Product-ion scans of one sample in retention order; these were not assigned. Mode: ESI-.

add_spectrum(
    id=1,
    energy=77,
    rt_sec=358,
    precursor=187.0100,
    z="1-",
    ms2=[
    (59.014,999),
    (90.584,434),
    (120.598,490),
    (132.064,424),
    (159.016,925)
]
)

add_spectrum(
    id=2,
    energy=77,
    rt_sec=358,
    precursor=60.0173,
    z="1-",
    ms2=[
    (60.017,999)
]
)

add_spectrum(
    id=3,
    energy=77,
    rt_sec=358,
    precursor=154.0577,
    ms2=[
    (48.000,999),
    (154.058,27)
]
)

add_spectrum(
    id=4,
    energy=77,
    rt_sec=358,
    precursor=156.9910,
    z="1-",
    ms2=[
    (40.264,58),
    (41.529,53),
    (44.799,62),
    (46.252,65),
    (59.014,999),
    (60.248,60),
    (68.830,58),
    (112.924,64)
]
)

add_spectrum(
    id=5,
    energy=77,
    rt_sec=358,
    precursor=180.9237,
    ms2=[
    (63.069,87),
    (83.025,999),
    (112.923,83),
    (180.924,128)
]
)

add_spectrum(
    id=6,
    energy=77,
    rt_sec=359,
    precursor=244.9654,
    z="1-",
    ms2=[
    (51.291,79),
    (53.438,93),
    (59.014,999),
    (64.142,86),
    (92.336,84),
    (99.425,92),
    (116.605,110),
    (207.046,90)
]
)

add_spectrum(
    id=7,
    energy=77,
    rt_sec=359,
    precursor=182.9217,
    ms2=[
    (83.025,999),
    (114.920,124),
    (167.126,92),
    (182.921,167)
]
)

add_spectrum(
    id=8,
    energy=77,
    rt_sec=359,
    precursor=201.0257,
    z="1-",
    ms2=[
    (59.014,999),
    (157.036,68),
    (201.026,100)
]
)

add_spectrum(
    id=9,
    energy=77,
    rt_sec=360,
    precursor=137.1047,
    ms2=[
    (130.917,5),
    (137.105,999)
]
)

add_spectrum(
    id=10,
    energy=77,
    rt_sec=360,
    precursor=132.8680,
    ms2=[
    (44.038,8),
    (46.061,10),
    (132.868,999)
]
)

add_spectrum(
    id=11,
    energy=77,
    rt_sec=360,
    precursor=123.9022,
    ms2=[
    (57.108,29),
    (101.321,33),
    (123.902,999)
]
)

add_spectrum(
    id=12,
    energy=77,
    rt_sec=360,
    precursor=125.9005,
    ms2=[
    (40.209,47),
    (42.213,55),
    (47.250,60),
    (53.567,49),
    (57.110,52),
    (70.691,53),
    (90.126,55),
    (110.211,48),
    (125.900,999)
]
)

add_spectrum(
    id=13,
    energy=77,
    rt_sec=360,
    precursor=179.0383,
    ms2=[
    (48.329,765),
    (63.087,797),
    (69.055,842),
    (74.009,803),
    (80.700,847),
    (136.570,999)
]
)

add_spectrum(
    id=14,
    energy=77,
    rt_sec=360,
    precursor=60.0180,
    ms2=[
    (60.017,999)
]
)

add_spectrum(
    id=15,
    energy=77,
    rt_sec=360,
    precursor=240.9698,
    ms2=[
    (59.014,999),
    (87.918,37),
    (107.080,30),
    (125.086,30),
    (136.181,37)
]
)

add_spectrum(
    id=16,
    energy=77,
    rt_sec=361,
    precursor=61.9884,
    ms2=[
    (45.994,65),
    (61.988,999)
]
)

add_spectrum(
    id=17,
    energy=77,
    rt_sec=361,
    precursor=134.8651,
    ms2=[
    (48.987,9),
    (102.445,11),
    (134.866,999)
]
)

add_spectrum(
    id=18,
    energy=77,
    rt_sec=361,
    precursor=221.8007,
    ms2=[
    (123.902,999),
    (221.801,177)
]
)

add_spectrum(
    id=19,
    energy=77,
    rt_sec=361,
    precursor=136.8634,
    ms2=[
    (63.017,20),
    (80.965,23),
    (136.863,999)
]
)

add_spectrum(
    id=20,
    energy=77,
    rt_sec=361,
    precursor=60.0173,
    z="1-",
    ms2=[
    (60.017,999)
]
)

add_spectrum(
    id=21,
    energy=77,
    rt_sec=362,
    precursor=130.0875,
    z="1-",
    ms2=[
    (57.420,39),
    (130.088,999)
]
)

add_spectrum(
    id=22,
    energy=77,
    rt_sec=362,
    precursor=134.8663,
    ms2=[
    (69.935,8),
    (82.835,10),
    (134.866,999)
]
)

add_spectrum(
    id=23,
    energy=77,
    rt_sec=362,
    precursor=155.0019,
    ms2=[
    (48.999,894),
    (69.767,874),
    (74.484,777),
    (84.486,927),
    (94.168,960),
    (104.419,999),
    (111.507,865),
    (148.285,802)
]
)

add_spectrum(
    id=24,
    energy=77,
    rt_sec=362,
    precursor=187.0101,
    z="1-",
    ms2=[
    (44.998,788),
    (59.014,999),
    (107.933,386),
    (143.020,404),
    (159.015,798)
]
)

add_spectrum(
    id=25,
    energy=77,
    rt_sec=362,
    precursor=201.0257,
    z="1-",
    ms2=[
    (59.014,999),
    (157.036,67),
    (201.025,84)
]
)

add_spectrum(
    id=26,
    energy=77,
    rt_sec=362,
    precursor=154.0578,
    ms2=[
    (48.000,999),
    (154.058,44)
]
)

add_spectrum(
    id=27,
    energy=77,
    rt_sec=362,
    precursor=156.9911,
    ms2=[
    (59.014,999),
    (62.148,57),
    (88.459,64),
    (98.515,60),
    (106.653,55)
]
)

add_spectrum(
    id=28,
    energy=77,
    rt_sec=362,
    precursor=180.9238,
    ms2=[
    (80.609,65),
    (83.025,999),
    (99.489,84),
    (106.506,79),
    (112.923,69),
    (114.522,62),
    (180.924,218)
]
)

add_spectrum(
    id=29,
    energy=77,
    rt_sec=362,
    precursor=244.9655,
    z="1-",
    ms2=[
    (58.908,89),
    (59.014,999),
    (146.996,88),
    (207.957,107)
]
)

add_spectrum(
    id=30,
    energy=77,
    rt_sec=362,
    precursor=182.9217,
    ms2=[
    (59.014,142),
    (83.025,999),
    (114.920,90),
    (182.922,205)
]
)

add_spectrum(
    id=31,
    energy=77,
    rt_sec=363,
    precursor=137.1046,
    ms2=[
    (93.035,16),
    (93.046,7),
    (137.105,999)
]
)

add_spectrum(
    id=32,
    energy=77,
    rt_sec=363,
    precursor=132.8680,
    ms2=[
    (60.005,7),
    (105.067,7),
    (132.868,999)
]
)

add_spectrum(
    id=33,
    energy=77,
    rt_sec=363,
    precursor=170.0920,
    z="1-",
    ms2=[
    (72.009,434),
    (109.076,131),
    (152.803,124),
    (153.066,999),
    (170.092,447)
]
)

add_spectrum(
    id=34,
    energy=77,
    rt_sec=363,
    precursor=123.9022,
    ms2=[
    (60.912,40),
    (80.000,43),
    (118.973,36),
    (123.902,999)
]
)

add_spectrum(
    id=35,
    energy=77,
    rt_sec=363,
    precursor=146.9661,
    ms2=[
    (61.988,999),
    (71.050,36),
    (97.078,27)
]
)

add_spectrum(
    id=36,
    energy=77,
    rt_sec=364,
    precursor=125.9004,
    ms2=[
    (51.357,50),
    (99.031,50),
    (125.900,999)
]
)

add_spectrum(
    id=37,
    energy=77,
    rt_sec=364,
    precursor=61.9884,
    ms2=[
    (45.994,61),
    (61.988,999)
]
)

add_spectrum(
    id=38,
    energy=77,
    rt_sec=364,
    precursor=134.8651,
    ms2=[
    (65.940,9),
    (134.866,999)
]
)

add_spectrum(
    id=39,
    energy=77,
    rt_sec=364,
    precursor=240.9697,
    ms2=[
    (59.014,999),
    (85.952,29),
    (166.899,24)
]
)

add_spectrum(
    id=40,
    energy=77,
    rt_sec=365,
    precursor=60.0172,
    ms2=[
    (60.017,999)
]
)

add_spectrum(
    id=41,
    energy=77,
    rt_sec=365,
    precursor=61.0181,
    ms2=[
    (61.018,999)
]
)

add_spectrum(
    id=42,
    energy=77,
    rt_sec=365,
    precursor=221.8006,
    ms2=[
    (57.413,53),
    (63.500,51),
    (79.503,52),
    (79.690,57),
    (123.902,999),
    (170.306,60),
    (212.724,59),
    (221.800,111)
]
)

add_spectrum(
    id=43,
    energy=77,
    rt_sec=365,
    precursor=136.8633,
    ms2=[
    (40.992,29),
    (68.043,32),
    (80.965,31),
    (93.035,172),
    (136.863,999)
]
)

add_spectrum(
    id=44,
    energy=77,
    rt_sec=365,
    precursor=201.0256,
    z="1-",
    ms2=[
    (59.014,999),
    (157.036,77),
    (201.026,83)
]
)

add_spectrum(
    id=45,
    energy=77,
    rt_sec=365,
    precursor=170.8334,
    ms2=[
    (55.359,41),
    (170.834,999)
]
)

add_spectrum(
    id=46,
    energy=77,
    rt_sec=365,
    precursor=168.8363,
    ms2=[
    (41.172,53),
    (46.954,53),
    (50.273,46),
    (50.524,49),
    (57.544,51),
    (59.142,55),
    (69.798,47),
    (168.836,999)
]
)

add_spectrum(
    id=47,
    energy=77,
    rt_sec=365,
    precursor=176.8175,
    ms2=[
    (78.919,507),
    (109.886,50),
    (131.842,46),
    (176.817,999)
]
)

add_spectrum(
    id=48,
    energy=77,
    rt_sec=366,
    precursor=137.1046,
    ms2=[
    (93.035,49),
    (137.105,999)
]
)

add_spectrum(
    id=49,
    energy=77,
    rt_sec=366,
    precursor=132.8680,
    ms2=[
    (47.635,16),
    (51.524,15),
    (114.989,16),
    (129.380,14),
    (132.868,999)
]
)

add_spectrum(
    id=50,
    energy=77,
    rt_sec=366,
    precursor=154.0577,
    ms2=[
    (48.000,999),
    (105.051,24),
    (154.058,40)
]
)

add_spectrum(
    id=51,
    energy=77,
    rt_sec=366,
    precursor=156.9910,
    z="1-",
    ms2=[
    (59.014,999),
    (65.051,50),
    (69.073,56),
    (112.923,95)
]
)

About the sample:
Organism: Escherichia coli
Acquired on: Thermo Orbitrap Exploris 240
Treatment: untreated growth control
Time: 2 h
Strain: clinical isolate
Material: bacterial cell pellet
Run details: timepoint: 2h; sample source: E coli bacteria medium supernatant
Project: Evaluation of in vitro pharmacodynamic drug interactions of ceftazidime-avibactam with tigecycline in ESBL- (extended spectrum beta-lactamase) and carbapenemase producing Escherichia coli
